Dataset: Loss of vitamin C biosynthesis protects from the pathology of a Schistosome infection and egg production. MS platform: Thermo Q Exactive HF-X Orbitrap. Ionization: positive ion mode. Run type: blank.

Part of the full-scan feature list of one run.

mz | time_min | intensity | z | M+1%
105.070 | 10.67 | 5.5e4 | - | -
116.107 | 10.67 | 4.5e4 | - | -
304.898 | 10.69 | 7.8e4 | - | -
212.089 | 10.69 | 6.4e4 | - | -
242.175 | 10.69 | 6.0e4 | - | -
159.076 | 10.69 | 5.9e4 | - | -
98.071 | 10.69 | 5.7e4 | - | -
209.012 | 10.69 | 5.4e4 | - | -
165.113 | 10.69 | 4.6e4 | - | -
459.349 | 10.69 | 4.5e4 | - | -
397.293 | 10.69 | 4.1e4 | - | -
157.080 | 10.71 | 3.3e5 | - | -
156.080 | 10.71 | 8.2e4 | - | -
156.072 | 10.71 | 7.2e4 | - | -
118.064 | 10.71 | 6.1e4 | - | -
156.040 | 10.71 | 5.9e4 | - | -
139.123 | 10.71 | 4.7e4 | - | -
206.991 | 10.71 | 4.2e4 | - | -
281.050 | 10.73 | 3.6e4 | - | -
146.925 | 10.79 | 3.7e4 | - | -
124.087 | 10.81 | 3.2e5 | - | -
195.112 | 10.81 | 1.0e5 | - | -
130.159 | 10.81 | 8.9e4 | - | -
328.211 | 10.81 | 4.4e4 | - | -
255.158 | 10.81 | 4.1e4 | - | -
120.080 | 10.83 | 4.0e4 | - | -
171.149 | 10.85 | 1.4e6 | - | -
160.901 | 10.85 | 1.9e5 | - | -
244.932 | 10.85 | 6.1e4 | - | -
142.948 | 10.85 | 6.0e4 | - | -
403.180 | 10.85 | 4.7e4 | - | -
179.063 | 10.85 | 4.3e4 | - | -
118.068 | 10.85 | 3.8e4 | - | -
338.883 | 10.86 | 7.8e4 | - | -
96.922 | 10.86 | 5.2e4 | - | -
278.902 | 10.86 | 4.3e4 | - | -
144.927 | 10.88 | 3.5e5 | - | -
145.133 | 10.88 | 8.9e4 | - | -
156.080 | 10.88 | 7.4e4 | - | -
119.126 | 10.88 | 4.2e4 | - | -
398.850 | 10.88 | 3.5e4 | - | -
322.909 | 10.90 | 8.7e4 | - | -
634.450 | 10.90 | 6.4e4 | - | -
382.875 | 10.90 | 5.3e4 | - | -
562.341 | 10.90 | 4.9e4 | - | -
156.041 | 10.90 | 4.9e4 | - | -
260.906 | 10.90 | 4.3e4 | - | -
772.272 | 10.90 | 3.9e4 | - | -
189.159 | 10.92 | 7.6e5 | 1 | 7
124.087 | 10.92 | 3.0e5 | - | -
213.123 | 10.92 | 7.8e4 | - | -
212.088 | 10.92 | 5.9e4 | - | -
157.073 | 10.92 | 5.6e4 | - | -
122.106 | 10.92 | 5.5e4 | - | -
94.065 | 10.92 | 5.0e4 | - | -
95.062 | 10.92 | 4.7e4 | - | -
272.017 | 10.92 | 3.9e4 | - | -
397.293 | 10.92 | 3.9e4 | - | -
103.086 | 10.94 | 5.4e4 | - | -
606.367 | 10.94 | 4.4e4 | - | -
153.064 | 10.94 | 4.2e4 | - | -
95.078 | 10.94 | 3.8e4 | - | -
415.209 | 10.94 | 3.6e4 | - | -
255.164 | 10.96 | 2.6e5 | - | -
212.100 | 10.96 | 1.1e5 | - | -
156.990 | 10.96 | 5.4e4 | - | -
283.174 | 10.96 | 3.7e4 | - | -
133.097 | 10.98 | 7.2e5 | - | -
202.107 | 10.98 | 7.8e4 | - | -
156.081 | 10.98 | 5.8e4 | - | -
297.056 | 10.98 | 5.2e4 | - | -
104.107 | 11.00 | 4.7e5 | - | -
96.044 | 11.00 | 1.5e5 | - | -
138.055 | 11.00 | 1.2e5 | - | -
138.066 | 11.00 | 5.2e4 | - | -
129.069 | 11.00 | 5.0e4 | - | -
372.103 | 11.00 | 4.5e4 | - | -
242.174 | 11.00 | 3.8e4 | - | -
236.997 | 11.02 | 1.2e5 | - | -
141.065 | 11.02 | 9.3e4 | - | -
252.971 | 11.02 | 9.3e4 | - | -
147.076 | 11.02 | 8.9e4 | - | -
127.050 | 11.02 | 8.8e4 | - | -
239.105 | 11.02 | 7.9e4 | - | -
316.050 | 11.02 | 6.2e4 | - | -
212.038 | 11.02 | 5.2e4 | - | -
153.066 | 11.02 | 4.9e4 | - | -
206.066 | 11.02 | 4.8e4 | - | -
175.089 | 11.02 | 4.6e4 | - | -
297.006 | 11.02 | 4.1e4 | - | -
78.956 | 11.04 | 2.0e5 | - | -
178.035 | 11.04 | 4.4e4 | - | -
210.997 | 11.06 | 8.9e4 | - | -
403.179 | 11.06 | 7.2e4 | - | -
170.096 | 11.06 | 5.8e4 | - | -
257.967 | 11.06 | 4.4e4 | - | -
250.037 | 11.06 | 4.0e4 | - | -
334.961 | 11.06 | 4.0e4 | - | -
313.113 | 11.06 | 3.9e4 | - | -
160.096 | 11.06 | 3.7e4 | - | -
115.086 | 11.08 | 2.0e5 | - | -
255.158 | 11.08 | 4.4e4 | - | -
206.128 | 11.08 | 3.9e4 | - | -
171.149 | 11.10 | 1.4e6 | - | -
133.097 | 11.10 | 1.1e6 | 1 | 4
404.175 | 11.10 | 5.6e4 | - | -
227.175 | 11.10 | 4.5e4 | - | -
82.065 | 11.10 | 4.4e4 | - | -
115.050 | 11.10 | 4.0e4 | - | -
448.116 | 11.12 | 5.9e4 | - | -
320.872 | 11.12 | 4.7e4 | - | -
186.075 | 11.14 | 3.9e4 | - | -
212.098 | 11.15 | 1.2e5 | - | -
156.080 | 11.15 | 5.3e4 | - | -
175.119 | 11.15 | 4.0e4 | - | -
199.180 | 11.17 | 1.3e5 | - | -
123.080 | 11.17 | 4.2e4 | - | -
420.317 | 11.19 | 4.6e4 | - | -
132.121 | 11.19 | 4.5e4 | - | -
119.126 | 11.19 | 4.4e4 | - | -
173.128 | 11.19 | 4.4e4 | - | -
212.088 | 11.21 | 5.0e4 | - | -
164.091 | 11.21 | 4.0e4 | - | -
106.050 | 11.23 | 3.9e4 | - | -
94.929 | 11.25 | 9.3e4 | - | -
190.049 | 11.25 | 4.4e4 | - | -
299.061 | 11.27 | 5.0e4 | - | -
311.944 | 11.27 | 4.5e4 | - | -
772.270 | 11.27 | 4.2e4 | - | -
124.087 | 11.29 | 2.9e5 | - | -
118.089 | 11.29 | 1.1e5 | - | -
190.107 | 11.29 | 6.1e4 | - | -
477.182 | 11.29 | 5.5e4 | - | -
153.102 | 11.29 | 4.5e4 | - | -
194.997 | 11.29 | 4.3e4 | - | -
356.068 | 11.31 | 4.7e4 | - | -
178.986 | 11.31 | 3.9e4 | - | -
92.070 | 11.31 | 3.7e4 | - | -
260.906 | 11.31 | 3.7e4 | - | -
118.065 | 11.33 | 6.6e4 | - | -
556.853 | 11.33 | 4.6e4 | - | -
142.097 | 11.35 | 5.2e4 | - | -
433.330 | 11.35 | 4.6e4 | - | -
92.057 | 11.35 | 4.3e4 | - | -
211.107 | 11.35 | 4.3e4 | - | -
182.031 | 11.37 | 4.0e4 | - | -
142.086 | 11.39 | 4.7e4 | - | -
386.152 | 11.39 | 3.9e4 | - | -
117.066 | 11.41 | 4.3e4 | - | -
118.064 | 11.43 | 5.8e4 | - | -
624.234 | 11.43 | 4.7e4 | - | -
175.089 | 11.43 | 4.2e4 | - | -
212.101 | 11.44 | 1.2e5 | - | -
166.051 | 11.44 | 6.5e4 | - | -
344.227 | 11.44 | 4.9e4 | - | -
606.366 | 11.48 | 4.7e4 | - | -
159.076 | 11.48 | 4.5e4 | - | -
628.380 | 11.48 | 3.8e4 | - | -
165.090 | 11.48 | 3.7e4 | - | -
126.102 | 11.50 | 1.5e5 | - | -
127.123 | 11.50 | 1.1e5 | - | -
161.128 | 11.50 | 1.1e5 | - | -
195.122 | 11.50 | 8.5e4 | - | -
94.045 | 11.50 | 5.8e4 | - | -
170.117 | 11.50 | 5.1e4 | - | -
168.123 | 11.50 | 3.9e4 | - | -
474.289 | 11.50 | 3.9e4 | - | -
158.153 | 11.52 | 6.0e4 | - | -
465.143 | 11.52 | 5.5e4 | - | -
179.063 | 11.52 | 4.2e4 | - | -
248.058 | 11.54 | 9.9e4 | - | -
118.083 | 11.54 | 8.1e4 | - | -
317.934 | 11.54 | 4.0e4 | - | -
153.063 | 11.54 | 3.5e4 | - | -
117.102 | 11.56 | 7.9e4 | - | -
459.350 | 11.56 | 4.2e4 | - | -
138.091 | 11.56 | 4.2e4 | - | -
250.038 | 11.56 | 4.0e4 | - | -
153.091 | 11.56 | 3.8e4 | - | -
648.378 | 11.58 | 4.0e4 | - | -
103.086 | 11.58 | 3.8e4 | - | -
142.097 | 11.60 | 4.0e4 | - | -
116.107 | 11.60 | 3.8e4 | - | -
136.061 | 11.62 | 1.1e6 | - | -
156.113 | 11.62 | 6.5e4 | - | -
122.106 | 11.62 | 5.7e4 | - | -
148.039 | 11.62 | 4.4e4 | - | -
132.121 | 11.62 | 4.3e4 | - | -
415.323 | 11.62 | 4.1e4 | - | -
212.152 | 11.64 | 5.8e4 | - | -
88.095 | 11.64 | 4.9e4 | - | -
300.201 | 11.66 | 5.3e4 | - | -
347.334 | 11.66 | 5.1e4 | - | -
140.107 | 11.66 | 5.0e4 | - | -
166.097 | 11.68 | 4.7e4 | - | -
139.123 | 11.70 | 4.9e4 | - | -
367.910 | 11.70 | 4.4e4 | - | -
212.099 | 11.72 | 1.0e5 | - | -
118.065 | 11.72 | 6.5e4 | - | -
170.096 | 11.72 | 6.0e4 | - | -
420.318 | 11.72 | 5.5e4 | - | -
122.056 | 11.72 | 4.2e4 | - | -
400.243 | 11.72 | 3.9e4 | - | -
87.092 | 11.73 | 1.1e6 | - | -
105.070 | 11.73 | 5.1e4 | - | -
178.035 | 11.73 | 4.9e4 | - | -
317.933 | 11.73 | 4.8e4 | - | -
119.126 | 11.73 | 4.1e4 | - | -
126.066 | 11.73 | 3.8e4 | - | -
157.097 | 11.75 | 7.1e4 | - | -
226.971 | 11.75 | 6.3e4 | - | -
137.065 | 11.75 | 6.3e4 | - | -
156.990 | 11.75 | 5.3e4 | - | -
152.070 | 11.75 | 5.1e4 | - | -
547.401 | 11.75 | 5.0e4 | - | -
397.293 | 11.75 | 4.4e4 | - | -
126.091 | 11.75 | 4.2e4 | - | -
263.204 | 11.75 | 4.0e4 | - | -
269.106 | 11.75 | 3.8e4 | - | -
122.096 | 11.75 | 3.6e4 | - | -
165.065 | 11.77 | 3.8e4 | - | -
142.948 | 11.77 | 3.6e4 | - | -
699.253 | 11.79 | 4.7e4 | - | -
438.839 | 11.79 | 4.7e4 | - | -
150.026 | 11.79 | 4.7e4 | - | -
94.065 | 11.79 | 4.5e4 | - | -
156.073 | 11.79 | 3.8e4 | - | -
199.107 | 11.81 | 1.3e5 | - | -
493.176 | 11.81 | 6.8e4 | - | -
117.070 | 11.81 | 4.3e4 | - | -
124.087 | 11.83 | 2.5e5 | - | -
197.016 | 11.83 | 4.8e4 | - | -
459.349 | 11.83 | 4.3e4 | - | -
328.160 | 11.83 | 4.2e4 | - | -
518.315 | 11.83 | 4.1e4 | - | -
298.943 | 11.85 | 1.4e5 | - | -
229.118 | 11.85 | 6.2e4 | - | -
170.095 | 11.85 | 4.8e4 | - | -
157.133 | 11.85 | 4.6e4 | - | -
139.988 | 11.85 | 3.7e4 | - | -
76.076 | 11.87 | 6.2e4 | - | -
132.121 | 11.87 | 3.9e4 | - | -
542.814 | 11.87 | 3.7e4 | - | -
128.953 | 11.89 | 4.1e5 | - | -
151.096 | 11.89 | 5.9e4 | - | -
241.154 | 11.93 | 5.0e4 | - | -
124.087 | 11.95 | 2.1e5 | - | -
136.086 | 11.95 | 7.5e4 | - | -
93.045 | 11.95 | 5.7e4 | - | -
122.084 | 11.95 | 5.0e4 | - | -
562.341 | 11.95 | 4.4e4 | - | -
95.077 | 11.95 | 3.8e4 | - | -
195.122 | 11.97 | 9.6e4 | - | -
167.048 | 11.97 | 7.6e4 | - | -
109.101 | 11.97 | 5.8e4 | - | -
166.107 | 11.97 | 5.2e4 | - | -
149.071 | 11.97 | 5.1e4 | - | -
222.054 | 11.97 | 5.0e4 | - | -
139.123 | 11.97 | 4.0e4 | - | -
376.898 | 11.97 | 3.9e4 | - | -
311.944 | 11.99 | 5.3e4 | - | -
648.377 | 11.99 | 4.8e4 | - | -
95.043 | 11.99 | 4.1e4 | - | -
257.149 | 12.01 | 5.7e4 | - | -
209.153 | 12.01 | 5.4e4 | - | -
339.970 | 12.01 | 5.3e4 | - | -
262.110 | 12.01 | 4.2e4 | - | -
182.190 | 12.01 | 4.0e4 | - | -
95.049 | 12.01 | 3.9e4 | - | -
370.981 | 12.02 | 3.8e4 | - | -
293.988 | 12.04 | 5.1e4 | - | -
299.061 | 12.04 | 4.8e4 | - | -
178.986 | 12.04 | 4.7e4 | - | -
124.087 | 12.06 | 3.3e5 | - | -
212.089 | 12.06 | 1.7e5 | - | -
211.107 | 12.06 | 6.6e4 | - | -
136.075 | 12.06 | 4.4e4 | - | -
393.947 | 12.06 | 4.3e4 | - | -
166.054 | 12.06 | 4.2e4 | - | -
562.843 | 12.06 | 4.1e4 | - | -
283.174 | 12.06 | 3.8e4 | - | -
311.133 | 12.06 | 3.6e4 | - | -
147.109 | 12.08 | 1.2e5 | - | -
388.253 | 12.08 | 5.2e4 | - | -
92.070 | 12.08 | 4.1e4 | - | -
164.091 | 12.08 | 3.7e4 | - | -
385.027 | 12.10 | 1.3e5 | - | -
165.065 | 12.10 | 6.2e4 | - | -
170.096 | 12.10 | 5.9e4 | - | -
226.143 | 12.10 | 5.7e4 | - | -
119.126 | 12.10 | 5.4e4 | - | -
85.076 | 12.10 | 4.0e4 | - | -
129.102 | 12.12 | 2.2e5 | - | -
363.045 | 12.12 | 1.5e5 | - | -
207.050 | 12.12 | 1.1e5 | - | -
157.073 | 12.12 | 6.0e4 | - | -
300.470 | 12.12 | 4.9e4 | - | -
206.991 | 12.12 | 4.8e4 | - | -
160.096 | 12.12 | 4.8e4 | - | -
173.091 | 12.12 | 4.7e4 | - | -
84.095 | 12.12 | 4.5e4 | - | -
386.152 | 12.12 | 4.0e4 | - | -
628.381 | 12.12 | 3.9e4 | - | -
263.204 | 12.12 | 3.8e4 | - | -
191.076 | 12.14 | 3.7e5 | - | -
225.410 | 12.14 | 1.0e5 | - | -
169.094 | 12.14 | 8.2e4 | - | -
481.015 | 12.14 | 7.2e4 | - | -
346.981 | 12.14 | 5.8e4 | - | -
195.087 | 12.16 | 1.7e5 | - | -
122.084 | 12.16 | 6.7e4 | - | -
72.081 | 12.16 | 4.4e4 | - | -
222.054 | 12.16 | 3.7e4 | - | -
313.175 | 12.18 | 8.7e4 | - | -
82.065 | 12.18 | 7.7e4 | - | -
344.227 | 12.18 | 6.7e4 | - | -
98.071 | 12.18 | 6.5e4 | - | -
235.080 | 12.18 | 4.7e4 | - | -
154.005 | 12.18 | 4.5e4 | - | -
136.061 | 12.20 | 8.5e5 | - | -
405.198 | 12.20 | 1.2e5 | - | -
112.075 | 12.20 | 1.0e5 | - | -
327.079 | 12.20 | 8.9e4 | - | -
190.071 | 12.20 | 4.0e4 | - | -
518.315 | 12.20 | 3.7e4 | - | -
358.199 | 12.22 | 2.3e5 | - | -
118.084 | 12.22 | 1.2e5 | - | -
148.109 | 12.22 | 6.4e4 | - | -
242.174 | 12.22 | 4.4e4 | - | -
371.100 | 12.24 | 5.3e5 | - | -
194.084 | 12.24 | 1.1e5 | - | -
421.172 | 12.24 | 8.0e4 | - | -
213.094 | 12.24 | 6.1e4 | - | -
156.113 | 12.24 | 5.5e4 | - | -
156.041 | 12.24 | 4.3e4 | - | -
285.069 | 12.24 | 4.3e4 | - | -
97.065 | 12.24 | 3.7e4 | - | -
148.116 | 12.26 | 6.2e5 | - | -
250.050 | 12.26 | 3.9e5 | - | -
225.411 | 12.26 | 1.4e5 | - | -
198.123 | 12.26 | 9.6e4 | - | -
239.027 | 12.26 | 6.3e4 | - | -
129.069 | 12.26 | 6.2e4 | - | -
194.102 | 12.26 | 4.3e4 | - | -
137.071 | 12.27 | 6.9e4 | - | -
142.097 | 12.27 | 6.1e4 | - | -
274.994 | 12.27 | 5.8e4 | - | -
206.066 | 12.27 | 5.1e4 | - | -
452.320 | 12.27 | 5.1e4 | - | -
357.066 | 12.27 | 4.7e4 | - | -
103.086 | 12.27 | 4.6e4 | - | -
152.070 | 12.27 | 4.3e4 | - | -
234.076 | 12.29 | 6.4e5 | - | -
247.166 | 12.29 | 2.4e5 | - | -
365.206 | 12.29 | 8.2e4 | - | -
540.328 | 12.29 | 7.8e4 | - | -
166.107 | 12.29 | 5.0e4 | - | -
226.971 | 12.29 | 3.5e4 | - | -
333.168 | 12.31 | 1.2e5 | - | -
189.073 | 12.31 | 9.7e4 | - | -
147.080 | 12.31 | 8.4e4 | - | -
239.138 | 12.31 | 7.6e4 | - | -
388.127 | 12.31 | 6.8e4 | - | -
134.117 | 12.31 | 4.1e4 | - | -
81.070 | 12.33 | 8.4e4 | - | -
179.063 | 12.33 | 4.8e4 | - | -
228.064 | 12.33 | 4.3e4 | - | -
518.970 | 12.33 | 3.8e4 | - | -
181.097 | 12.35 | 5.8e4 | - | -
122.056 | 12.35 | 5.4e4 | - | -
85.076 | 12.35 | 4.4e4 | - | -
95.043 | 12.35 | 4.2e4 | - | -
458.346 | 12.37 | 1.6e5 | - | -
230.247 | 12.37 | 6.5e4 | - | -
94.065 | 12.37 | 4.8e4 | - | -
215.094 | 12.37 | 4.5e4 | - | -
699.254 | 12.37 | 3.9e4 | - | -
123.055 | 12.39 | 4.3e5 | - | -
186.123 | 12.39 | 3.0e5 | - | -
104.107 | 12.39 | 2.8e5 | - | -
152.047 | 12.39 | 2.2e5 | - | -
310.200 | 12.39 | 1.7e5 | - | -
127.123 | 12.39 | 1.6e5 | - | -
502.372 | 12.39 | 1.6e5 | 1 | 38
212.089 | 12.39 | 1.5e5 | - | -
383.216 | 12.39 | 1.2e5 | - | -
257.149 | 12.39 | 8.9e4 | - | -
155.081 | 12.39 | 8.5e4 | - | -
158.081 | 12.39 | 8.4e4 | - | -
127.050 | 12.39 | 8.1e4 | - | -
145.133 | 12.39 | 7.2e4 | - | -
347.334 | 12.39 | 6.3e4 | - | -
604.352 | 12.39 | 4.9e4 | - | -
144.102 | 12.39 | 4.2e4 | - | -
547.402 | 12.39 | 3.9e4 | - | -
104.992 | 12.41 | 9.4e4 | - | -
188.092 | 12.41 | 3.7e4 | - | -
239.105 | 12.43 | 1.3e5 | - | -
465.143 | 12.43 | 9.1e4 | - | -
199.039 | 12.43 | 7.9e4 | - | -
